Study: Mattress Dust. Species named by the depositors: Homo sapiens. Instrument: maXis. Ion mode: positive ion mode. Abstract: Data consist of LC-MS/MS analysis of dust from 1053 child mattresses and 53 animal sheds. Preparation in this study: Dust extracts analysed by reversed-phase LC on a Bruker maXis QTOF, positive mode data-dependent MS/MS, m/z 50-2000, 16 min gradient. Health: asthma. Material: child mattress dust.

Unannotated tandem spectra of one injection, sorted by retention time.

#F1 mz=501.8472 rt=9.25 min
| m/z | rel. int. |
|---|---|
| 144.0753 | 836 |
| 166.0868 | 704 |
| 177.1124 | 999 |
| 333.1898 | 405 |
| 377.2150 | 747 |

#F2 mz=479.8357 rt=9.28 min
| m/z | rel. int. |
|---|---|
| 124.0807 | 261 |
| 133.0842 | 999 |
| 144.0762 | 412 |
| 177.1115 | 558 |
| 188.0999 | 421 |
| 283.1696 | 217 |
| 333.1880 | 287 |
| 375.2019 | 260 |
| 377.2122 | 217 |

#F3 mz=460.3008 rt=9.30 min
| m/z | rel. int. |
|---|---|
| 133.0879 | 84 |
| 177.1087 | 84 |
| 460.2989 | 999 |

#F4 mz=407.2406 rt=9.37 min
| m/z | rel. int. |
|---|---|
| 295.1176 | 225 |
| 407.2406 | 999 |

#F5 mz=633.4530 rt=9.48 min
| m/z | rel. int. |
|---|---|
| 633.3663 | 34 |
| 633.4536 | 999 |

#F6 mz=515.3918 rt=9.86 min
| m/z | rel. int. |
|---|---|
| 283.2656 | 51 |
| 515.3911 | 999 |

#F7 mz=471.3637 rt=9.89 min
| m/z | rel. int. |
|---|---|
| 311.2950 | 44 |
| 471.3644 | 999 |

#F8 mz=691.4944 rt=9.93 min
| m/z | rel. int. |
|---|---|
| 691.4951 | 999 |

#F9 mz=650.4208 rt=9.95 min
| m/z | rel. int. |
|---|---|
| 133.0832 | 27 |
| 647.4697 | 999 |
| 648.4709 | 773 |
| 650.4194 | 137 |

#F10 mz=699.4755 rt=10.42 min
| m/z | rel. int. |
|---|---|
| 389.2462 | 68 |
| 699.4745 | 999 |

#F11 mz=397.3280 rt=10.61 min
| m/z | rel. int. |
|---|---|
| 228.2652 | 43 |
| 382.4096 | 33 |
| 397.3275 | 999 |

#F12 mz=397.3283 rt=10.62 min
| m/z | rel. int. |
|---|---|
| 396.4559 | 161 |
| 397.3285 | 999 |
| 397.4596 | 48 |

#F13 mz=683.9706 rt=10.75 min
| m/z | rel. int. |
|---|---|
| 133.0857 | 999 |
| 144.0748 | 433 |
| 166.0884 | 693 |
| 177.1116 | 367 |
| 221.1379 | 403 |
| 232.1275 | 421 |
| 333.1820 | 301 |

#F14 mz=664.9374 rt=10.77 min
| m/z | rel. int. |
|---|---|
| 133.0864 | 39 |
| 166.0892 | 50 |
| 199.0878 | 39 |
| 664.9387 | 999 |

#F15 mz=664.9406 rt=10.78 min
| m/z | rel. int. |
|---|---|
| 133.0884 | 73 |
| 144.0768 | 93 |
| 166.0902 | 80 |
| 377.2140 | 112 |
| 664.9390 | 999 |

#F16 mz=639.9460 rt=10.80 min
| m/z | rel. int. |
|---|---|
| 117.0922 | 336 |
| 133.0863 | 653 |
| 144.0787 | 599 |
| 166.0901 | 557 |
| 177.1120 | 999 |
| 188.1003 | 451 |
| 210.1158 | 455 |
| 221.1377 | 468 |
| 232.1278 | 317 |
| 333.1856 | 270 |
| 377.2123 | 395 |
| 419.2344 | 234 |
| 421.2460 | 453 |
| 479.2431 | 249 |
| 567.2993 | 276 |

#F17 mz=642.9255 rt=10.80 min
| m/z | rel. int. |
|---|---|
| 144.0789 | 111 |
| 166.0891 | 70 |
| 177.1128 | 72 |
| 188.1025 | 135 |
| 289.1621 | 64 |
| 377.2212 | 65 |
| 421.2416 | 57 |
| 642.9262 | 999 |

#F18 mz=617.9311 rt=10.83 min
| m/z | rel. int. |
|---|---|
| 133.0851 | 308 |
| 134.0883 | 186 |
| 144.0773 | 557 |
| 166.0888 | 305 |
| 177.1102 | 677 |
| 188.1027 | 427 |
| 221.1355 | 242 |
| 333.1872 | 528 |
| 377.2151 | 249 |
| 419.2315 | 180 |
| 464.2563 | 222 |
| 613.3321 | 230 |
| 615.4424 | 999 |

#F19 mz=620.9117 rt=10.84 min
| m/z | rel. int. |
|---|---|
| 133.0848 | 82 |
| 144.0786 | 95 |
| 166.0873 | 79 |
| 177.1120 | 89 |
| 333.1917 | 81 |
| 377.2155 | 91 |
| 620.9097 | 999 |

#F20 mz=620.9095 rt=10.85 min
| m/z | rel. int. |
|---|---|
| 133.0854 | 121 |
| 144.0767 | 107 |
| 166.0891 | 66 |
| 188.1035 | 103 |
| 377.2143 | 123 |
| 419.2192 | 66 |
| 620.9106 | 999 |

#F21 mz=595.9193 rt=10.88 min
| m/z | rel. int. |
|---|---|
| 133.0873 | 999 |
| 144.0760 | 896 |
| 166.0881 | 609 |
| 177.1115 | 790 |
| 188.1018 | 375 |
| 333.1906 | 425 |
| 377.2105 | 665 |
| 421.2404 | 590 |

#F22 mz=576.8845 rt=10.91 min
| m/z | rel. int. |
|---|---|
| 177.1120 | 147 |
| 576.8876 | 999 |

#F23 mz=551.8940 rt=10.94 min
| m/z | rel. int. |
|---|---|
| 133.0864 | 999 |
| 144.0750 | 453 |
| 166.0864 | 342 |
| 173.1557 | 309 |
| 177.1115 | 427 |
| 188.1034 | 382 |
| 221.1383 | 311 |
| 377.2083 | 314 |
| 421.2364 | 382 |
| 525.2901 | 589 |

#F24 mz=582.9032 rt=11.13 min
| m/z | rel. int. |
|---|---|
| 582.4000 | 999 |
| 582.9030 | 670 |

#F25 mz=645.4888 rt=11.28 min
| m/z | rel. int. |
|---|---|
| 645.4886 | 999 |

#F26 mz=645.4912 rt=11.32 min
| m/z | rel. int. |
|---|---|
| 643.4674 | 110 |
| 645.4923 | 999 |

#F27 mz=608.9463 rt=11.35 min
| m/z | rel. int. |
|---|---|
| 173.1541 | 999 |
| 231.1933 | 530 |

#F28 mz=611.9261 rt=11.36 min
| m/z | rel. int. |
|---|---|
| 115.1109 | 43 |
| 173.1546 | 57 |
| 611.9240 | 999 |

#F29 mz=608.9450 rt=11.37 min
| m/z | rel. int. |
|---|---|
| 173.1535 | 999 |
| 175.1310 | 409 |
| 311.2180 | 384 |
| 487.3242 | 292 |
| 601.4407 | 268 |

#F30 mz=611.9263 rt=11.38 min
| m/z | rel. int. |
|---|---|
| 173.1563 | 108 |
| 611.9247 | 999 |

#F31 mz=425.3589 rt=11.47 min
| m/z | rel. int. |
|---|---|
| 424.4852 | 125 |
| 425.3586 | 999 |
| 425.4877 | 51 |

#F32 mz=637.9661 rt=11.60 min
| m/z | rel. int. |
|---|---|
| 115.1115 | 705 |
| 173.1523 | 999 |
| 233.1724 | 480 |
| 485.3492 | 476 |

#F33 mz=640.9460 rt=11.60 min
| m/z | rel. int. |
|---|---|
| 173.1520 | 74 |
| 429.2896 | 46 |
| 640.9472 | 999 |

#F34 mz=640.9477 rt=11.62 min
| m/z | rel. int. |
|---|---|
| 115.1130 | 27 |
| 173.1534 | 75 |
| 640.9467 | 999 |

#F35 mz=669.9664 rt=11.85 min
| m/z | rel. int. |
|---|---|
| 115.1090 | 37 |
| 173.1529 | 103 |
| 669.9647 | 999 |

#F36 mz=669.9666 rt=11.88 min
| m/z | rel. int. |
|---|---|
| 173.1543 | 50 |
| 669.9658 | 999 |

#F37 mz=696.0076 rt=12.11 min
| m/z | rel. int. |
|---|---|
| 115.1122 | 216 |
| 173.1542 | 999 |
| 231.1985 | 150 |

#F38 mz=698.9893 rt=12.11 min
| m/z | rel. int. |
|---|---|
| 173.1543 | 85 |
| 698.9878 | 999 |

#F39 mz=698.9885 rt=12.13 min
| m/z | rel. int. |
|---|---|
| 115.1133 | 50 |
| 173.1519 | 71 |
| 231.1964 | 73 |
| 698.9869 | 999 |

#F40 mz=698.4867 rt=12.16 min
| m/z | rel. int. |
|---|---|
| 115.1132 | 73 |
| 173.1509 | 58 |
| 698.4853 | 999 |
